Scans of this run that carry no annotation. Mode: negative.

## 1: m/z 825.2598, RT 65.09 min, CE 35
TALL [over 50%]: 781.3874. MEDIUM [15 to 50%]: 764.4045. SHORT [up to 15%]: 587.3009; 780.7767.

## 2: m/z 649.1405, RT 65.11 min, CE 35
TALL [over 50%]: 605.1716.

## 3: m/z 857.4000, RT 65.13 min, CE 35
TALL [over 50%]: 813.3322; 839.2910. MEDIUM [15 to 50%]: 427.7169; 587.3712. SHORT [up to 15%]: 432.1268; 443.4210; 586.4870; 593.2623; 605.0945; 612.5901; 616.7769; 654.8672; 673.2968; 677.6802; 680.0577; 725.1371; 757.0312; 769.4500; 773.9538; 811.6978.

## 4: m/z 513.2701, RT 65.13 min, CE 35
TALL [over 50%]: 349.0810. MEDIUM [15 to 50%]: 163.1009; 469.2007. SHORT [up to 15%]: 191.0720; 250.7950; 293.0887; 325.1988; 367.2829; 425.4310; 445.4148; 455.0972; 467.0942; 470.9529; 493.1011; 495.2252; 495.8779.

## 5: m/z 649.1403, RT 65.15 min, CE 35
TALL [over 50%]: 605.1370. SHORT [up to 15%]: 588.5679; 631.1521.

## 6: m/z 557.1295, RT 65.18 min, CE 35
TALL [over 50%]: 513.1933. SHORT [up to 15%]: 349.0928; 471.0437.

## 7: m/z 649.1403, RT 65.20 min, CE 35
TALL [over 50%]: 605.2389.

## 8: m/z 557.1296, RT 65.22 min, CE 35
TALL [over 50%]: 513.1470.

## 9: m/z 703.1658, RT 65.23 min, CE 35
TALL [over 50%]: 660.0939. MEDIUM [15 to 50%]: 659.3151. SHORT [up to 15%]: 451.3444; 452.1415; 616.1841; 618.1346; 658.5206.

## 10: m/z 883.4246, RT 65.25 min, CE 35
TALL [over 50%]: 821.4293; 853.3630; 865.2871. MEDIUM [15 to 50%]: 502.2913; 734.3087; 796.3656. SHORT [up to 15%]: 266.2021; 484.3849; 752.3841; 766.4052; 778.3839; 835.4496; 839.2791.

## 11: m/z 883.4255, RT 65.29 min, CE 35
TALL [over 50%]: 821.3612; 853.4050; 865.3292. MEDIUM [15 to 50%]: 502.3478; 734.4174; 796.2103; 839.3680. SHORT [up to 15%]: 266.1827; 484.3104; 589.1946; 752.4490; 766.4346; 778.3872; 835.3526.

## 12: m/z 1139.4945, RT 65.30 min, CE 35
TALL [over 50%]: 866.5157; 1121.4102. MEDIUM [15 to 50%]: 806.4021; 1010.3596; 1079.2806. SHORT [up to 15%]: 865.7842; 950.4053; 1046.4509; 1061.4059; 1077.4001; 1095.3787.

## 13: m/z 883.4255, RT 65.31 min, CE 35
TALL [over 50%]: 822.3514; 854.4283; 866.2971. MEDIUM [15 to 50%]: 735.2294; 797.3926. SHORT [up to 15%]: 266.2563; 485.2110; 502.3430; 503.4077; 521.3624; 753.2666; 767.3178; 793.4130; 840.4528.

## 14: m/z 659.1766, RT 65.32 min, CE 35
TALL [over 50%]: 451.2650; 615.2441. MEDIUM [15 to 50%]: 627.1235. SHORT [up to 15%]: 391.2380; 495.2014; 513.0228; 583.2542; 641.3275.

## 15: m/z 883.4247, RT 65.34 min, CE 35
TALL [over 50%]: 821.3580; 853.3691; 865.3163. MEDIUM [15 to 50%]: 502.2812; 734.2764; 796.4577. SHORT [up to 15%]: 266.1151; 484.3271; 752.2654; 766.3386; 778.2322; 835.2935; 839.3625.

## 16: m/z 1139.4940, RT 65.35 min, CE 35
TALL [over 50%]: 866.3337; 1121.3401. MEDIUM [15 to 50%]: 806.4388; 1010.4260; 1079.4690. SHORT [up to 15%]: 950.4532; 1046.3214; 1061.4178; 1077.4801; 1095.3787; 1122.4554.

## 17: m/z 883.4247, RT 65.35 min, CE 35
TALL [over 50%]: 822.2730; 854.4326; 866.3046. MEDIUM [15 to 50%]: 735.2762. SHORT [up to 15%]: 266.0665; 484.1068; 502.2658; 503.2647; 753.5131; 766.7328; 767.4167; 796.3925; 797.3807; 836.3381; 840.4481; 853.1722.

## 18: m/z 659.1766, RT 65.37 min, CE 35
TALL [over 50%]: 451.1308. MEDIUM [15 to 50%]: 615.2567; 627.3171. SHORT [up to 15%]: 469.3328; 495.2751; 513.2292; 555.0029; 640.8954.

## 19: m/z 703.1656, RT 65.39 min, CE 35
TALL [over 50%]: 659.1398. SHORT [up to 15%]: 451.2125; 615.1706; 617.1097.

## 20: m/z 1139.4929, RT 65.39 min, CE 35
TALL [over 50%]: 866.4498; 1121.3872. MEDIUM [15 to 50%]: 806.4374; 1010.4182; 1079.3313. SHORT [up to 15%]: 834.4506; 950.3905; 1030.7715; 1046.3407; 1061.3594; 1077.4034; 1095.4451.

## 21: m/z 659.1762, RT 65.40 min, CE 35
TALL [over 50%]: 451.1691. MEDIUM [15 to 50%]: 513.2581; 615.2114. SHORT [up to 15%]: 331.1508; 391.2294; 409.2144; 495.1001; 583.3104; 627.1664; 640.2731.

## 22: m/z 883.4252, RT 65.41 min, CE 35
TALL [over 50%]: 822.5133; 854.4543; 866.4473. MEDIUM [15 to 50%]: 502.3353; 735.4393; 840.4064; 853.7394. SHORT [up to 15%]: 484.2244; 485.2164; 503.2986; 520.2037; 521.0817; 753.5496; 779.2849; 796.4330; 797.3192; 821.7352; 836.4604.

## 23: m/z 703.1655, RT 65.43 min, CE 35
TALL [over 50%]: 659.0607. SHORT [up to 15%]: 451.2375; 617.1496.

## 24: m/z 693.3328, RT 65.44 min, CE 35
TALL [over 50%]: 647.1314. SHORT [up to 15%]: 397.2188; 633.5482; 649.1764.

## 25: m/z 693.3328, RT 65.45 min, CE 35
TALL [over 50%]: 648.2515. SHORT [up to 15%]: 269.0304; 354.3094; 364.1055; 376.2735; 401.2073; 458.5300; 599.4760; 633.7689; 647.5633; 650.3934; 657.8847; 662.3120; 676.4973.

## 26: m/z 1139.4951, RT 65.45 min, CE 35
TALL [over 50%]: 867.4536; 1122.5776. MEDIUM [15 to 50%]: 807.4329; 866.4000; 1011.5022; 1080.2742; 1121.9296. SHORT [up to 15%]: 806.3899; 1010.7498; 1047.3962; 1061.6044; 1078.7332; 1096.0072.

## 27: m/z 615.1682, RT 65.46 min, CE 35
TALL [over 50%]: 427.0775; 469.2180; 471.2476. MEDIUM [15 to 50%]: 307.1282; 349.2810; 451.1845; 495.1843; 509.1653; 553.2016; 596.7851; 597.4566. SHORT [up to 15%]: 269.0380; 305.0680; 311.2713; 313.1295; 325.0988; 354.9978; 425.1962; 473.3643; 513.0808; 555.2307; 568.5217; 570.0621; 571.3827; 572.0638; 579.1270.

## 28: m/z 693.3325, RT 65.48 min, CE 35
TALL [over 50%]: 647.1346. SHORT [up to 15%]: 397.2406; 649.0667.

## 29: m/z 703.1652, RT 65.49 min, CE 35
TALL [over 50%]: 659.1153. SHORT [up to 15%]: 451.1816; 617.2000.

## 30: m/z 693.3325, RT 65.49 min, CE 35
TALL [over 50%]: 648.1060. SHORT [up to 15%]: 398.3254; 598.4922; 650.9785.

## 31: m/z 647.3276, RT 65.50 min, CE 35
TALL [over 50%]: 397.2345; 415.2617. SHORT [up to 15%]: 235.2052; 249.2311; 253.1516; 305.2361; 587.1804; 605.1909.

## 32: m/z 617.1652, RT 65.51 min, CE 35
TALL [over 50%]: 409.2316; 573.2419. MEDIUM [15 to 50%]: 453.2182. SHORT [up to 15%]: 471.2174.

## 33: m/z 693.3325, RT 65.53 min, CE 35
TALL [over 50%]: 647.2676. SHORT [up to 15%]: 397.2198; 646.6032.

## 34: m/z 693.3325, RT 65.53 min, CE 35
TALL [over 50%]: 647.4681; 648.2488. SHORT [up to 15%]: 396.9921; 398.2560; 415.3061; 610.1048; 631.3901; 657.4866; 675.4104.

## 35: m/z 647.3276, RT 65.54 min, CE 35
TALL [over 50%]: 397.2725; 415.2515. SHORT [up to 15%]: 235.1539; 249.2571; 253.1502; 587.1472.

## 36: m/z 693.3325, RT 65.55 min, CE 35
TALL [over 50%]: 631.1220; 649.1133. MEDIUM [15 to 50%]: 269.2189; 635.0922; 651.2491. SHORT [up to 15%]: 359.3186; 386.4560; 397.3268; 398.2179; 430.8863; 487.6671; 505.4263; 545.1581; 562.9102; 614.9614; 649.8049; 653.0411; 672.6202; 675.0986; 677.2485.

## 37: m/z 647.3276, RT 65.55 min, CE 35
TALL [over 50%]: 397.1787; 398.1211. MEDIUM [15 to 50%]: 415.1448; 416.2755. SHORT [up to 15%]: 235.1342; 236.0656; 253.1019; 254.0864; 287.1496; 588.1948; 604.6883; 630.1469.

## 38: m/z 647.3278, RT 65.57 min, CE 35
TALL [over 50%]: 397.1733. MEDIUM [15 to 50%]: 415.2222. SHORT [up to 15%]: 235.1193; 249.2626; 253.1420.

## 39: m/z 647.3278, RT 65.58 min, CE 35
TALL [over 50%]: 397.2000; 398.1896. MEDIUM [15 to 50%]: 415.1735; 416.2273. SHORT [up to 15%]: 234.9593; 249.2538; 250.2833; 253.1600; 254.1374; 305.0916; 306.0800; 588.2490; 630.1879.

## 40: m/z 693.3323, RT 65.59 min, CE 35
TALL [over 50%]: 630.9322; 649.2883. MEDIUM [15 to 50%]: 651.1998; 653.6801. SHORT [up to 15%]: 269.2104; 299.2332; 306.8226; 336.2911; 344.1031; 365.4390; 399.4612; 416.4196; 436.2609; 473.2550; 491.3033; 563.2611; 605.0930; 634.9747; 639.2587; 659.0956; 663.1403; 677.5553.

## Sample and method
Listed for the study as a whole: Petroselinum crispum, blank sample
MS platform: LTQ-FT (Thermo Fisher Scientific)
This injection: tissue: shoot; cultivar: Paramount; organism: Petroselinum crispum
Dataset: LC-MS analysis of parsley
Accession: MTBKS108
